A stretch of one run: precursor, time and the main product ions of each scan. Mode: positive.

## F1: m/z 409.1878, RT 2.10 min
189.0440 (27), 207.0336 (32), 209.0793 (23), 216.0882 (25), 329.0997 (30), 368.2279 (122), 391.1924 (210), 407.1342 (34), 407.1802 (60), 409.1898 (999)

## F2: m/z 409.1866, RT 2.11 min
223.0982 (136), 225.1075 (131), 243.0627 (86), 277.9689 (100), 327.2010 (139), 347.1647 (83), 368.2280 (195), 391.1977 (999), 392.1982 (217), 407.1893 (195)

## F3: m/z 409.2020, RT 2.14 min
184.0569 (29), 209.0774 (38), 221.0805 (48), 223.0910 (72), 237.1122 (32), 241.1376 (44), 391.1937 (414), 407.1867 (124), 407.2393 (35), 409.1988 (999)

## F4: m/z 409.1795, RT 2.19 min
129.1004 (24), 153.0901 (40), 211.0970 (21), 227.0579 (29), 327.1589 (20), 346.2164 (21), 373.1559 (20), 391.1877 (88), 407.1879 (130), 409.1855 (999)

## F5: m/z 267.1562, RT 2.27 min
119.0954 (122), 128.0668 (112), 135.0794 (135), 155.0979 (106), 156.0596 (115), 159.0802 (154), 220.0697 (102), 249.1239 (150), 251.0703 (112), 267.1547 (999)

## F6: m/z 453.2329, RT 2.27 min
151.0377 (31), 189.0407 (34), 267.1579 (34), 281.1238 (32), 409.1775 (155), 412.2569 (49), 435.2215 (233), 436.2217 (61), 451.2162 (33), 453.2315 (999)

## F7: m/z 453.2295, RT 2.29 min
151.0352 (37), 229.0813 (34), 258.0943 (27), 409.1784 (68), 412.2607 (34), 435.2206 (299), 436.2276 (70), 438.5068 (27), 451.2064 (90), 453.2283 (999)

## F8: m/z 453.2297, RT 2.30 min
267.1457 (33), 314.0984 (30), 381.6923 (30), 409.1750 (47), 435.2169 (405), 436.2220 (128), 437.2318 (29), 446.1671 (28), 451.2170 (138), 453.2303 (999)

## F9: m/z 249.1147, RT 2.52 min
129.0717 (32), 159.0813 (77), 161.0614 (68), 170.0772 (30), 183.0772 (26), 189.0500 (52), 204.0779 (60), 227.1038 (102), 233.0732 (53), 249.1140 (999)

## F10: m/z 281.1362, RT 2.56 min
84.0471 (69), 89.0421 (62), 107.0843 (84), 127.0946 (62), 132.9479 (60), 134.0939 (71), 225.1484 (69), 229.0522 (104), 265.1393 (71), 281.1370 (999)

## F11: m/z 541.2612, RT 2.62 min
151.0433 (56), 181.0487 (170), 341.1506 (37), 481.2667 (80), 482.2525 (33), 539.2679 (999), 541.2665 (533)

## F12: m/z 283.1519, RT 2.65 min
121.0287 (118), 123.0419 (511), 156.0130 (265), 167.0546 (160), 207.0998 (124), 225.1084 (399), 247.1332 (131), 272.1300 (112), 281.1425 (128), 283.1510 (999)

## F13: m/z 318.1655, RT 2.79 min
144.0754 (31), 147.0608 (36), 151.0378 (29), 209.1419 (35), 229.0631 (91), 255.0144 (33), 281.1367 (39), 301.1248 (37), 316.1576 (35), 318.1662 (999)

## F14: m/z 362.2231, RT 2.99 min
80.0550 (190), 89.0602 (999), 102.0686 (221), 124.0802 (235), 133.0858 (928), 146.0943 (80), 155.0984 (490), 177.1120 (523), 199.1245 (99), 221.1420 (135)

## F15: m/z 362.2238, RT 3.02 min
80.0542 (207), 89.0600 (999), 102.0683 (321), 124.0796 (304), 133.0858 (603), 155.0981 (221), 159.0885 (90), 177.1112 (323), 217.1332 (95), 242.1371 (92)

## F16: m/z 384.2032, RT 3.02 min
89.0590 (83), 99.0433 (53), 133.0824 (81), 148.0674 (40), 267.1731 (41), 331.0503 (63), 381.2225 (54), 381.6898 (40), 382.1879 (65), 384.2035 (999)

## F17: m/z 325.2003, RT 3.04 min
108.0859 (76), 120.9977 (76), 133.0912 (114), 205.1207 (112), 228.1029 (72), 235.1124 (127), 275.0045 (85), 323.1470 (138), 323.1826 (271), 325.1955 (999)

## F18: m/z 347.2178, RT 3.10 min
89.0613 (148), 133.0848 (128), 137.0607 (999), 138.0660 (117), 151.0776 (89), 163.0763 (247), 203.1098 (105), 275.1967 (103), 295.2271 (117), 327.1612 (208)

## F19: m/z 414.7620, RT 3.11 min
89.0591 (999), 133.0857 (831), 144.0776 (225), 166.0902 (298), 167.0718 (266), 177.1125 (518), 188.1025 (337), 199.1226 (305), 221.1368 (288), 406.2460 (169)

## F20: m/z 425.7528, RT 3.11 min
89.0612 (894), 133.0851 (756), 144.0807 (753), 166.0907 (426), 188.1033 (882), 210.1161 (366), 221.1387 (249), 232.1283 (510), 233.0687 (429), 417.2394 (999)

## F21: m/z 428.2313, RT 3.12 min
89.0575 (37), 133.0856 (48), 144.0795 (29), 166.0921 (31), 254.1412 (40), 417.2407 (43), 425.2230 (37), 425.7235 (82), 426.2226 (44), 428.2305 (999)

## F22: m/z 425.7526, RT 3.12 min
89.0589 (851), 133.0857 (507), 153.0852 (322), 166.0902 (999), 210.1168 (560), 232.1276 (671), 403.2060 (328), 417.2263 (291), 423.1930 (418), 423.2413 (285)

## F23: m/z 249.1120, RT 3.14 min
90.0550 (127), 130.0711 (113), 171.0868 (137), 188.0846 (120), 188.1025 (110), 203.0729 (110), 213.1060 (127), 218.0919 (127), 229.0529 (113), 249.1098 (999)

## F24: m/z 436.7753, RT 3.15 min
89.0590 (909), 133.0851 (999), 144.0763 (299), 155.0959 (183), 166.0905 (442), 177.1146 (540), 188.1041 (372), 199.1254 (329), 232.1268 (192), 435.2086 (211)

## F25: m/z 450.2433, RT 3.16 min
89.0627 (25), 144.0771 (29), 166.0914 (57), 188.1029 (50), 439.2559 (36), 439.7526 (36), 447.2430 (82), 447.7348 (100), 448.2436 (39), 450.2444 (999)

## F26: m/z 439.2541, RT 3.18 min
89.0607 (999), 133.0883 (718), 144.0774 (680), 166.0909 (996), 177.1118 (575), 188.1042 (847), 210.1160 (510), 254.1402 (216), 265.1708 (247), 437.2525 (486)

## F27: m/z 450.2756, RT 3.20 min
87.0440 (165), 89.0605 (809), 102.0675 (201), 124.0805 (247), 133.0856 (999), 146.0942 (144), 155.0987 (362), 177.1129 (760), 199.1264 (352), 221.1397 (296)

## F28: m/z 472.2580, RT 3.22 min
89.0602 (57), 133.0852 (101), 144.0791 (41), 166.0890 (45), 177.1111 (36), 188.1025 (92), 210.1188 (57), 469.2402 (90), 469.7551 (81), 472.2577 (999)

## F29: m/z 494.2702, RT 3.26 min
133.0828 (44), 177.1104 (45), 188.1014 (49), 232.1348 (68), 461.2599 (27), 483.2857 (55), 483.7788 (31), 491.2647 (87), 491.7638 (79), 494.2697 (999)

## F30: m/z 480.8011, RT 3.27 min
89.0619 (797), 133.0871 (999), 144.0783 (267), 166.0916 (553), 177.1132 (398), 188.1015 (247), 221.1354 (363), 478.2364 (283), 478.2675 (244), 479.2046 (247)

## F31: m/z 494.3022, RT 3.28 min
89.0598 (862), 102.0676 (116), 124.0795 (112), 133.0858 (999), 155.1003 (452), 177.1123 (661), 199.1257 (194), 221.1399 (248), 265.1615 (107), 491.2656 (232)

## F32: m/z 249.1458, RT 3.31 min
81.0748 (47), 82.9812 (44), 95.0847 (54), 99.0432 (54), 147.0402 (51), 161.1319 (47), 172.1101 (44), 185.0842 (42), 192.0492 (52), 249.1472 (999)

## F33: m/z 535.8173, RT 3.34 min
89.0622 (710), 133.0877 (953), 144.0760 (278), 210.1159 (438), 232.1285 (856), 276.1518 (438), 524.8331 (327), 527.3062 (933), 527.8053 (672), 535.8154 (999)

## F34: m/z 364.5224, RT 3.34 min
132.0915 (616), 149.0871 (583), 175.0846 (999), 195.1111 (849), 251.1328 (650), 262.1185 (600), 269.0593 (533), 277.0987 (683), 348.2144 (766), 349.2005 (600)

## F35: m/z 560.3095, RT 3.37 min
89.0586 (58), 133.0868 (68), 188.1052 (35), 549.3170 (71), 549.8207 (35), 557.2997 (93), 557.8046 (59), 557.8312 (62), 558.3203 (33), 560.3090 (999)

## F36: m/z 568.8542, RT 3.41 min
89.0610 (843), 133.0863 (999), 144.0777 (373), 166.0917 (333), 177.1119 (582), 184.0748 (651), 210.1189 (374), 221.1381 (339), 232.1282 (559), 567.2937 (286)

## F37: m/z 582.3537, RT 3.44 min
89.0607 (766), 124.0802 (158), 133.0858 (999), 146.0932 (125), 155.0990 (309), 177.1118 (970), 199.1251 (401), 221.1396 (603), 243.1519 (238), 265.1647 (140)

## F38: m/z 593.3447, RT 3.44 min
89.0605 (804), 133.0852 (999), 166.0899 (318), 177.1117 (430), 188.1032 (464), 210.1152 (351), 221.1398 (211), 232.1294 (444), 254.1399 (217), 593.3374 (241)

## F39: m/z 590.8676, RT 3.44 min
89.0604 (609), 133.0855 (999), 144.0772 (191), 166.0858 (290), 177.1127 (524), 188.1022 (273), 210.1144 (228), 221.1367 (376), 232.1291 (290), 589.3060 (290)

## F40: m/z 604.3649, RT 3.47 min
89.0606 (759), 133.0853 (999), 155.0988 (369), 177.1124 (905), 199.1258 (330), 221.1382 (460), 243.1534 (327), 265.1642 (214), 601.3242 (205), 601.8594 (245)

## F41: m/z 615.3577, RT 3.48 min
89.0602 (965), 133.0851 (999), 144.0776 (359), 166.0912 (330), 177.1119 (463), 188.1006 (362), 210.1145 (303), 232.1293 (406), 276.1583 (263), 615.3580 (274)

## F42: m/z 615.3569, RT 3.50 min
89.0591 (741), 133.0855 (999), 144.0773 (325), 166.0884 (190), 177.1113 (306), 188.1026 (266), 210.1147 (258), 254.1445 (226), 276.1550 (212), 615.3650 (209)

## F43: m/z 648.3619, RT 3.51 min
89.0609 (67), 133.0852 (78), 177.1104 (41), 254.1412 (39), 637.3744 (60), 637.8704 (35), 645.3535 (92), 645.8824 (155), 646.3851 (92), 648.3624 (999)

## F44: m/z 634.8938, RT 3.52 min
89.0602 (999), 133.0857 (703), 166.0906 (413), 177.1125 (542), 199.1271 (153), 221.1381 (219), 232.1269 (206), 254.1418 (280), 633.3451 (270), 634.8860 (195)

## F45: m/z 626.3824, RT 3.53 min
89.0608 (52), 133.0859 (133), 177.1107 (81), 221.1410 (54), 541.0071 (69), 559.0186 (45), 622.0269 (65), 623.0313 (999), 623.3267 (66), 624.0328 (312)

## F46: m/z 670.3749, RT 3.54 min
89.0603 (26), 133.0881 (48), 166.0915 (26), 232.1300 (28), 659.3804 (41), 659.8861 (20), 667.3566 (67), 667.8914 (156), 668.3973 (105), 670.3735 (999)

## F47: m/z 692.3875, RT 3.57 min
89.0596 (62), 133.0851 (42), 177.1107 (34), 210.1148 (29), 681.3950 (68), 681.8903 (39), 689.3832 (34), 689.9152 (235), 690.4083 (176), 692.3884 (999)

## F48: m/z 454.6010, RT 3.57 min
89.0611 (511), 102.0668 (361), 124.0815 (274), 133.0868 (999), 144.0800 (364), 146.0947 (242), 155.0988 (513), 166.0882 (331), 177.1142 (453), 188.1041 (320)

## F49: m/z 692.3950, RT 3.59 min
89.0600 (256), 133.0851 (474), 155.0989 (220), 177.1123 (335), 199.1256 (279), 221.1385 (249), 243.1538 (201), 265.1649 (197), 689.9183 (267), 692.3903 (999)

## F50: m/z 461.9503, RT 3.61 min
80.0548 (254), 89.0606 (441), 102.0683 (238), 124.0795 (325), 133.0866 (999), 146.0952 (285), 155.0990 (279), 168.1070 (168), 177.1128 (577), 199.1248 (236)

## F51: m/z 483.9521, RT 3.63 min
80.0553 (254), 89.0590 (543), 124.0787 (231), 133.0856 (999), 144.0773 (231), 155.1005 (210), 166.0899 (482), 177.1141 (539), 188.1055 (216), 221.1350 (184)

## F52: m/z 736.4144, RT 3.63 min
133.0839 (51), 175.0986 (49), 177.1111 (60), 221.1490 (45), 254.1540 (50), 726.9388 (61), 733.4091 (75), 733.9310 (329), 734.4391 (296), 736.4134 (999)

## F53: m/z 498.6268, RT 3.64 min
89.0598 (999), 102.0675 (223), 124.0823 (357), 133.0858 (897), 144.0774 (453), 166.0919 (313), 177.1115 (751), 188.1018 (274), 496.6038 (279), 496.9349 (260)

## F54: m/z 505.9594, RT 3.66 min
80.0556 (131), 89.0609 (607), 102.0674 (358), 124.0812 (291), 133.0856 (999), 144.0778 (101), 155.0995 (363), 177.1117 (607), 199.1234 (108), 221.1361 (204)

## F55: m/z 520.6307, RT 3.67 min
89.0592 (999), 133.0879 (776), 137.0635 (190), 144.0753 (570), 166.0898 (707), 177.1121 (452), 188.1022 (719), 210.1192 (578), 265.1429 (260), 276.1563 (200)

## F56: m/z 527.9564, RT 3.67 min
89.0612 (224), 133.0904 (205), 144.0796 (222), 177.1117 (163), 188.1051 (233), 232.1269 (151), 254.1432 (132), 525.9523 (804), 526.2904 (516), 527.9578 (999)

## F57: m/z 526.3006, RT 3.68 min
89.0588 (999), 102.0678 (411), 133.0878 (664), 144.0788 (300), 166.0932 (472), 177.1124 (719), 188.1039 (963), 210.1152 (524), 221.1417 (317), 520.6284 (256)

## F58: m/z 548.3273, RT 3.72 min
89.0582 (376), 102.0681 (313), 133.0846 (999), 144.0751 (205), 166.0905 (320), 177.1128 (541), 188.1034 (252), 221.1221 (343), 232.1275 (430), 254.1436 (254)

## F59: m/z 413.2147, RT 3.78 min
147.0439 (71), 163.0723 (54), 177.1119 (58), 209.1552 (66), 218.1035 (68), 227.1236 (77), 295.1872 (55), 395.1970 (60), 411.1902 (71), 413.2140 (999)

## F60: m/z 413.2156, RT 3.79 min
85.0659 (50), 93.0676 (90), 123.0457 (52), 125.0981 (51), 269.0359 (52), 298.0809 (63), 377.2283 (59), 379.2444 (69), 411.2208 (74), 413.2148 (999)

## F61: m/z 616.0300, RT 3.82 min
89.0599 (999), 133.0872 (535), 177.1109 (549), 227.9257 (520), 245.9326 (295), 289.9426 (362), 413.9727 (371), 475.9941 (403), 540.0058 (345), 614.3597 (298)

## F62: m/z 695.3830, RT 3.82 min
137.0594 (124), 199.1609 (114), 235.1006 (107), 291.1890 (114), 320.1878 (111), 478.7684 (127), 532.2250 (117), 534.2061 (114), 693.3702 (171), 695.3849 (999)

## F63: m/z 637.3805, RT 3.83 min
133.0847 (188), 144.0790 (166), 166.0940 (195), 177.1116 (173), 184.0739 (247), 221.1388 (171), 309.2067 (148), 420.2137 (146), 635.3665 (228), 637.3769 (999)

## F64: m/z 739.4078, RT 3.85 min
89.0600 (71), 140.0314 (65), 307.9866 (81), 370.2374 (67), 387.1584 (63), 553.5491 (63), 578.2037 (85), 652.6857 (67), 737.4288 (90), 739.4091 (999)

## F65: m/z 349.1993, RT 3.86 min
101.0560 (29), 123.1197 (27), 207.1344 (31), 221.1166 (25), 235.1217 (37), 250.0826 (27), 313.2008 (33), 333.1970 (30), 347.1858 (124), 349.1973 (999)

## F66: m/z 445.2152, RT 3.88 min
161.0919 (699), 171.1014 (766), 225.1109 (666), 227.0642 (949), 263.0793 (849), 337.1620 (649), 394.2739 (799), 399.1970 (666), 410.2367 (666), 427.1695 (999)

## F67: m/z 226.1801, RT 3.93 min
119.0876 (144), 123.0845 (147), 163.0399 (115), 163.1477 (119), 193.0963 (150), 208.1698 (137), 209.1182 (128), 209.1553 (134), 217.1098 (190), 226.1820 (999)

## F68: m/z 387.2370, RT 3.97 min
83.0880 (135), 107.0820 (150), 125.1021 (107), 135.1180 (135), 143.1079 (116), 213.1132 (107), 217.1413 (104), 227.1172 (159), 245.1440 (184), 387.2376 (999)

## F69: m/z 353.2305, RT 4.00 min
115.0558 (31), 135.0784 (47), 147.0934 (40), 165.0540 (36), 191.0640 (34), 272.1724 (33), 278.0877 (46), 351.1498 (45), 351.2174 (433), 353.2303 (999)

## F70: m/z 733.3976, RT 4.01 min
153.0993 (86), 306.1441 (77), 353.2219 (77), 387.2034 (102), 405.2513 (91), 421.2297 (107), 435.2346 (155), 443.1932 (84), 562.8412 (91), 733.3962 (999)

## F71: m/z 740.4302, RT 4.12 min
180.1122 (111), 184.0736 (999), 211.0367 (120), 245.0732 (105), 277.1499 (117), 471.1911 (166), 533.2597 (133), 737.3819 (142), 737.4600 (197), 740.4298 (330)

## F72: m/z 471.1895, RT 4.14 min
210.0608 (122), 213.1112 (151), 227.0544 (151), 237.0923 (193), 245.0695 (196), 245.1446 (177), 373.2253 (145), 437.2168 (122), 469.2475 (135), 471.1922 (999)

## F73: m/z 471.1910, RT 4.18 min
143.1107 (61), 195.1193 (61), 209.0518 (129), 227.0596 (346), 227.1319 (65), 245.0695 (203), 284.0861 (69), 301.0940 (307), 469.2384 (129), 471.1900 (999)

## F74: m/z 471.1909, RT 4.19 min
153.0259 (105), 209.0468 (308), 227.0591 (232), 245.0703 (300), 246.0661 (107), 283.0881 (193), 301.0924 (333), 371.1786 (107), 469.2761 (212), 471.1876 (999)

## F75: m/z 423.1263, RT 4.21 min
130.0161 (131), 139.1109 (845), 156.0107 (327), 235.1334 (140), 285.0229 (999), 287.0177 (225), 421.1760 (179), 421.2189 (142), 421.2549 (194), 423.1238 (692)

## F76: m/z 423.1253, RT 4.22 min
139.1106 (540), 235.1309 (149), 273.1123 (117), 275.1382 (138), 285.0204 (999), 287.0181 (430), 421.1837 (313), 421.2150 (198), 421.2560 (587), 423.1219 (757)

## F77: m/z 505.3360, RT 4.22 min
137.0993 (60), 145.0947 (69), 151.1096 (69), 267.1205 (92), 267.1597 (64), 338.1613 (81), 453.7517 (64), 503.2656 (163), 503.3102 (232), 505.3345 (999)

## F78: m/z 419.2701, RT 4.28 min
173.0821 (121), 203.1361 (114), 241.1402 (121), 249.1483 (141), 401.2542 (726), 402.2603 (130), 416.6980 (105), 417.2265 (526), 417.2600 (291), 419.2752 (999)

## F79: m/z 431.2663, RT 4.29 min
125.0971 (239), 191.0699 (284), 197.0263 (251), 251.1610 (316), 315.2070 (264), 334.2178 (232), 393.2289 (322), 411.1763 (309), 429.2595 (599), 431.2719 (999)

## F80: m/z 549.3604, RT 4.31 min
93.0682 (142), 135.1161 (135), 177.1151 (193), 247.1321 (158), 279.0943 (180), 293.1785 (155), 547.2853 (512), 547.3229 (445), 547.3633 (674), 549.3654 (999)

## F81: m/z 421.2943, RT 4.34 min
133.0887 (86), 145.1058 (79), 193.0548 (69), 339.0165 (73), 361.2306 (125), 403.2808 (103), 413.2010 (80), 419.2473 (599), 419.2682 (546), 421.2919 (999)

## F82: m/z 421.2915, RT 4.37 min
175.1133 (50), 195.1114 (50), 260.1495 (51), 280.1587 (54), 403.2837 (74), 403.3024 (71), 419.1950 (83), 419.2405 (436), 419.2784 (439), 421.2921 (999)

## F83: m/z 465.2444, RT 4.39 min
197.1149 (111), 249.1047 (207), 273.0069 (122), 281.1934 (93), 305.1403 (188), 365.2514 (109), 424.1485 (95), 463.2666 (350), 463.3000 (180), 465.2487 (999)

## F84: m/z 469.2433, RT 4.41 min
187.1163 (130), 221.1575 (124), 228.1294 (140), 283.1640 (120), 291.1734 (127), 382.1948 (133), 466.2528 (199), 467.2419 (234), 467.2800 (322), 469.2488 (999)

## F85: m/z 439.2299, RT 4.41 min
139.1127 (312), 147.1197 (155), 156.0116 (319), 157.1265 (210), 285.0197 (746), 301.1763 (164), 312.1281 (315), 436.2778 (273), 437.2659 (207), 439.2311 (999)

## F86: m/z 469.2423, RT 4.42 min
125.0612 (58), 161.0946 (61), 247.1776 (65), 313.3496 (69), 343.1795 (65), 466.2773 (58), 467.2263 (123), 467.2769 (76), 467.3082 (85), 469.2417 (999)

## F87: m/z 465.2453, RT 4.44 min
133.1026 (81), 191.1088 (52), 332.1310 (40), 358.1429 (41), 405.1664 (43), 445.2586 (52), 463.2303 (77), 463.2661 (136), 463.2934 (110), 465.2427 (999)

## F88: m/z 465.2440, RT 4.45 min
277.0878 (88), 306.1284 (73), 429.2485 (92), 445.2992 (98), 447.2936 (92), 462.2889 (113), 463.2308 (171), 463.2619 (307), 463.2946 (146), 465.2437 (999)

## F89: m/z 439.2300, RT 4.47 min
121.1011 (87), 127.1055 (87), 211.0940 (121), 280.1534 (150), 294.1153 (111), 312.1210 (160), 423.1289 (114), 436.2823 (103), 437.2904 (134), 439.2322 (999)

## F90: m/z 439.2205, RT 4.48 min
127.1091 (75), 294.1184 (267), 312.1271 (339), 319.1927 (85), 423.1396 (116), 424.1264 (69), 436.2761 (156), 437.2777 (186), 437.3283 (72), 439.2266 (999)

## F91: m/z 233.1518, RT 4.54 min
93.0679 (79), 118.9955 (79), 131.0127 (85), 135.0813 (73), 152.1458 (73), 160.0028 (82), 212.1029 (76), 215.0690 (76), 221.0979 (85), 233.1506 (999)

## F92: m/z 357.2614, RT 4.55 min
137.1398 (81), 189.1073 (96), 269.1277 (75), 303.0919 (77), 321.2057 (85), 339.2312 (71), 355.1297 (87), 355.2042 (138), 355.2813 (224), 357.2625 (999)

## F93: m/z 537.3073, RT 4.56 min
95.0388 (102), 137.0975 (91), 165.0909 (119), 217.0796 (85), 381.1958 (117), 419.2342 (157), 455.5226 (106), 499.3156 (142), 534.3047 (100), 535.3242 (999)

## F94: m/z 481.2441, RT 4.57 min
123.0431 (148), 127.0742 (131), 207.0530 (118), 319.1858 (141), 351.2150 (197), 363.1431 (125), 478.3115 (141), 479.2575 (335), 479.3192 (361), 481.2429 (999)

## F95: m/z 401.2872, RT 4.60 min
83.0848 (77), 91.0541 (77), 123.0799 (164), 161.1368 (77), 193.1285 (74), 235.0975 (92), 387.2212 (79), 399.2555 (94), 399.2802 (104), 401.2873 (999)

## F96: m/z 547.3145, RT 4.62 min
184.0723 (154), 189.1118 (188), 227.1271 (185), 355.2094 (266), 387.2024 (197), 387.2410 (191), 511.2804 (148), 530.3104 (269), 545.2719 (316), 545.3412 (999)

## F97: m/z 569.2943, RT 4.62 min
273.1398 (46), 359.2199 (49), 395.1905 (45), 406.2123 (60), 423.2058 (51), 425.2171 (45), 566.3030 (78), 566.3799 (54), 567.3159 (189), 569.2922 (999)

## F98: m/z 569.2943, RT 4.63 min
135.0813 (125), 143.0985 (90), 165.0914 (97), 301.6840 (84), 305.1490 (90), 437.2159 (127), 566.3819 (193), 567.3098 (193), 567.3540 (130), 569.2957 (999)

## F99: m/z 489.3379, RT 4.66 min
163.1165 (56), 208.1067 (44), 210.1589 (44), 275.1610 (43), 335.1228 (44), 385.1958 (44), 433.2911 (55), 472.2646 (50), 487.2936 (177), 489.3401 (999)

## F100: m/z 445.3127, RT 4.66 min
123.0805 (39), 167.1082 (40), 222.0883 (35), 225.1923 (40), 227.1280 (46), 405.1324 (40), 415.2239 (36), 425.2730 (48), 443.2695 (159), 445.3129 (999)
